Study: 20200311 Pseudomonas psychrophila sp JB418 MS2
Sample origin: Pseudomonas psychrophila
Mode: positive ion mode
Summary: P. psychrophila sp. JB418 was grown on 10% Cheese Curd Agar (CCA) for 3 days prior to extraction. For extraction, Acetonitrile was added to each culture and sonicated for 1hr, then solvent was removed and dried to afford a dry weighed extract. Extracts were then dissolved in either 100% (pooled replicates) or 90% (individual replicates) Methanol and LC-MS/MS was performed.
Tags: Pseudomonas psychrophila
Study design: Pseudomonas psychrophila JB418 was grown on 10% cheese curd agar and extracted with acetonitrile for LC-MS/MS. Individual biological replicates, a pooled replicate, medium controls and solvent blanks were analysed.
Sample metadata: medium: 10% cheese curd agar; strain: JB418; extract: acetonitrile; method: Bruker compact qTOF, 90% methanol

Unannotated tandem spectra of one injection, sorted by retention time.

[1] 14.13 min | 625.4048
625.397	999
171.078	24
561.395	24
409.765	20
380.259	19
199.099	19
337.206	17
587.223	17

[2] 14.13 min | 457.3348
320.262	999
455.236	620
455.346	500
256.259	341
319.247	312
347.094	303
416.353	279
321.251	269
328.156	269

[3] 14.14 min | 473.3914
172.116	999
173.123	104
471.366	75
174.110	69
471.115	42
287.025	28
286.031	25
175.118	25
218.073	24
300.041	22

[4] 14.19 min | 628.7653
626.392	999
628.759	694
625.385	109
625.427	82
243.117	73
288.147	71
561.408	56
215.150	55
170.088	49
156.089	45
200.102	45
304.157	45
427.205	42
302.204	40
455.130	40
494.184	40
317.171	39
561.374	39
185.114	36
214.111	36
466.127	35

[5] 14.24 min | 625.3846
625.394	999
623.438	22
623.515	21
622.427	20

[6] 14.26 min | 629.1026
626.394	999
627.408	560
561.394	101

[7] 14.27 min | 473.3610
172.116	999
173.123	149
471.372	74
174.114	61
286.032	39
471.262	31
471.110	27
288.027	23
302.049	21
268.022	21

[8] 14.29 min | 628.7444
626.397	999
626.486	300
625.390	167
625.436	161
255.160	107
197.112	86
361.282	84
348.194	73
574.476	70
569.253	67
175.133	66

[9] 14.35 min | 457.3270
455.359	999
455.215	858
320.257	610
283.272	521
389.256	513
409.299	513
331.124	495
330.098	486
228.235	477
308.300	460
394.034	451
187.033	442
162.043	433
267.133	424

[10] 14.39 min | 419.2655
417.281	999
293.121	152
172.118	117
175.037	117
150.078	102
417.364	100
205.094	98
155.064	94
180.095	94
207.976	90
230.955	90
304.154	84
345.204	84
383.287	84
389.248	84
175.999	80
234.117	80
149.028	78
182.997	78
274.098	78
162.997	76
359.223	74

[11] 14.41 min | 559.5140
557.444	999
218.083	376
156.146	370
521.047	354
556.514	301
557.367	295
495.395	279
323.120	268
474.347	263
247.053	247
288.201	247
377.349	247
284.153	242
557.305	242
330.833	236
383.991	236
198.130	226
265.172	226
388.993	226
371.164	220
556.900	215
330.872	209

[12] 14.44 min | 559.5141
559.517	999
557.448	150
290.244	56
557.297	54
345.205	46
256.211	43
344.265	43
235.103	42
557.391	41
221.071	39
473.400	39
219.024	38
323.116	37
525.342	36

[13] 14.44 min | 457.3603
320.261	999
200.196	627
283.263	488
198.187	476
455.324	395
389.251	337
321.259	331
346.224	325
177.100	319
455.206	319
313.162	314

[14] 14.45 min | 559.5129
559.514	999
557.442	222
557.351	125
218.087	102
351.091	89
383.997	87
332.310	81
231.078	78
524.370	76
228.107	75
230.189	75
344.175	71
387.003	67
215.123	65
288.949	65

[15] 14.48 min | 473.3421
473.345	999
471.101	147
172.117	122
471.341	29
471.249	17
286.033	12
288.041	10
270.974	9
173.119	8
471.445	6
174.116	6
232.026	6
218.990	6
196.086	5
337.103	5
185.109	5

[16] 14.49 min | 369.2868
324.326	999
325.328	156
212.142	56
199.135	46
322.314	45
198.223	44
351.169	43
163.071	36
204.082	36
156.094	36
205.081	31
247.149	31
231.105	29

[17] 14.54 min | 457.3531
457.350	999
455.372	25
455.327	20
320.253	19
331.119	19
167.099	15
329.104	14
301.146	13
455.201	13
230.193	13
371.182	13
287.154	12
219.054	12
350.220	12
283.258	11
147.011	11
346.222	11
455.064	11

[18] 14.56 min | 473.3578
172.115	999
173.115	83
471.378	74
174.111	45
471.317	35
219.187	34
288.025	33
471.087	30
471.244	30
205.093	29
458.957	29
289.049	27
208.992	26
237.154	26
268.044	26
248.136	25
352.173	23
343.227	22
213.940	21
366.303	21
318.241	21
292.241	20

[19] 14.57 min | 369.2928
324.329	999
325.331	296
322.297	50
157.115	40
326.340	38
249.275	36
149.138	35
233.100	35
167.067	32
179.211	32
158.093	31
280.299	31
357.150	30
212.138	30

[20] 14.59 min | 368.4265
368.425	999
324.325	652
325.329	137
155.073	48
325.370	45
158.096	41
219.092	33
166.063	29
197.137	29
263.112	28
214.155	28
340.200	28
218.002	27
270.932	27
212.138	25
232.102	25
157.084	24
165.118	22
338.173	22
299.111	22

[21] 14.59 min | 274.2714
274.274	999
256.272	321
230.243	156
257.278	79
254.076	68
217.118	54
162.966	51
257.259	51
222.014	50
149.100	47
196.173	43
172.074	42
149.079	39
180.958	39
212.233	39
230.140	39
158.964	34
150.104	33
159.105	33
268.088	33
250.213	31
169.966	30

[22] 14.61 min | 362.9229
158.964	999
226.949	247
315.192	165
267.960	102
222.270	88
210.191	82
322.076	80
148.924	77
240.964	71
252.127	70
159.964	64
186.997	55
268.305	53
156.960	51
176.995	48
227.028	48
240.003	46
315.229	40
170.112	37
211.070	37

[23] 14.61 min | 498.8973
158.966	999
226.952	500
365.116	101
251.893	79
254.181	79
226.994	71
412.084	71
417.284	71
157.156	69
277.206	68
417.017	68
237.992	66
160.973	64
252.938	64
228.957	63
250.936	63
220.930	61
159.974	59
283.890	59
162.990	57
230.241	57
291.984	56

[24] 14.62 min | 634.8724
226.955	999
158.964	289
238.902	148
360.198	106
227.954	93
262.912	93
422.846	91
185.002	88
217.118	88
566.954	86
281.765	84
146.978	82
242.900	80
394.812	80
548.067	80
299.131	79
334.811	79
208.891	77
232.987	77
270.784	73
275.036	73
455.804	73

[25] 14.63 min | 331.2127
331.216	999
190.872	756
204.881	639
208.881	430
172.865	356
301.170	353
200.868	300
186.871	287
178.876	216
206.876	199
226.882	191
176.886	187
222.894	183
196.882	175
208.912	171
316.195	167
214.871	163
218.885	159
236.873	158
218.866	153
220.877	146
188.869	144

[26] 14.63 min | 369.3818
324.323	999
325.328	250
282.292	58
234.817	43
210.193	36
245.942	33
264.274	33
218.886	31
226.894	31
358.721	31
156.920	30
199.872	29
190.802	28
178.969	27
221.876	27
159.983	26
231.889	26
170.162	26
206.887	26
298.862	26
356.239	26
157.992	25

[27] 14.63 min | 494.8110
318.790	999
291.811	288
172.865	281
190.891	281
235.820	277
144.869	274
319.796	203
173.865	199
316.796	192
350.825	169
201.868	165
308.831	165
164.881	162
406.794	162
336.812	160
157.904	158
337.818	158
372.797	155
232.934	149
371.801	144
262.857	140
290.795	140

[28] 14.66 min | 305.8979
173.871	999
163.886	628
200.873	600
145.874	531
172.871	506
177.866	468
197.893	404
190.877	387
174.892	307
226.881	304
208.877	302
179.879	288
174.869	280
194.907	277
218.897	274
175.876	263
186.881	257
187.881	255
223.871	255
161.878	252
187.858	249
162.876	244

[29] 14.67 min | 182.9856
145.991	999
146.987	275
160.009	220
150.989	132
169.875	107
155.982	101
156.964	99
149.970	97
158.961	90
150.969	78
164.989	69
161.005	63
156.945	61
175.884	61
170.983	59
159.965	55
152.201	48
154.967	48
146.899	44

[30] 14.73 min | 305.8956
173.870	999
190.873	482
145.879	441
144.868	350
177.867	327
162.875	326
200.877	312
163.882	290
187.861	244
191.885	234
177.901	222
180.882	201
199.867	196
208.887	193
217.855	184
240.912	165
195.875	160
254.929	160
159.860	152
189.884	150
172.870	140
181.902	138

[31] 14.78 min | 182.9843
145.989	999
150.968	272
164.003	88
155.982	72
153.965	70
160.996	70
158.999	69
151.900	67
178.006	64
158.018	62
172.916	62
159.967	59
148.971	54
160.013	52

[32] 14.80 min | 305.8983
173.870	999
162.879	565
145.874	464
163.885	321
191.881	311
190.878	261
200.871	227
187.860	215
177.903	195
235.875	182
208.890	177
199.874	173
157.887	146
161.878	141
177.866	141
172.864	138
230.870	136
267.893	124
171.873	123
219.876	119
253.199	118
238.924	116

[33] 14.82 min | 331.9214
190.873	999
208.884	528
191.874	467
172.862	398
200.870	387
202.872	318
209.885	282
226.892	281
201.868	264
204.884	230
219.876	161
228.875	159
173.863	159
218.868	157
236.875	152
192.876	146
222.897	145
174.870	126
210.883	117
241.906	108
206.886	105
234.897	101

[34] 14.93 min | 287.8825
190.873	999
172.862	604
226.894	374
200.868	355
156.871	267
208.879	254
162.876	227
204.902	210
240.909	177
189.876	167
191.881	163
198.874	160
201.865	153
197.898	148
228.869	133
239.909	127
208.916	126
207.897	123
204.882	116
144.922	106
188.878	101
176.879	100

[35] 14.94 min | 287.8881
190.871	999
200.868	639
208.884	565
172.864	386
156.866	317
226.889	261
180.890	259
162.881	241
179.879	221
198.870	180
174.879	170
218.871	162
222.903	145
224.917	144
171.868	134
189.879	122
163.007	111
266.805	111
188.872	109
157.869	107
201.893	102
145.996	101

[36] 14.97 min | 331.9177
190.874	999
172.864	539
208.883	464
191.874	342
200.870	277
218.876	269
226.894	258
202.871	204
192.871	195
205.887	173
222.900	163
201.864	146
236.907	146
209.895	141
156.875	134
223.900	130
188.875	123
204.878	121
206.880	119
235.894	119
173.866	117
174.868	111

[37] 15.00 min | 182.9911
145.990	999
150.972	191
160.006	166
168.977	144
152.967	132
173.909	115
174.005	111
146.957	82
162.915	82
145.025	80
164.987	80
146.983	78
161.003	76
162.999	51

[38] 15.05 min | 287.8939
190.873	999
208.883	499
156.869	427
172.865	382
207.885	367
226.891	261
200.873	212
202.902	191
194.906	178
170.867	173
146.887	157
201.862	157
159.975	139
215.919	135
180.888	133
198.879	121
164.894	119
162.879	115
218.876	113
155.867	112
171.867	110
214.892	108

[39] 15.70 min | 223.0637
191.002	999
209.013	392
160.918	292
159.967	264
150.974	232
164.983	202
145.988	165
147.003	160
198.955	158
146.988	146
210.027	146
160.969	139
162.967	137
207.192	134
178.968	125
183.878	125
144.994	116
169.042	116
192.006	114
144.959	111
174.932	111
181.938	109
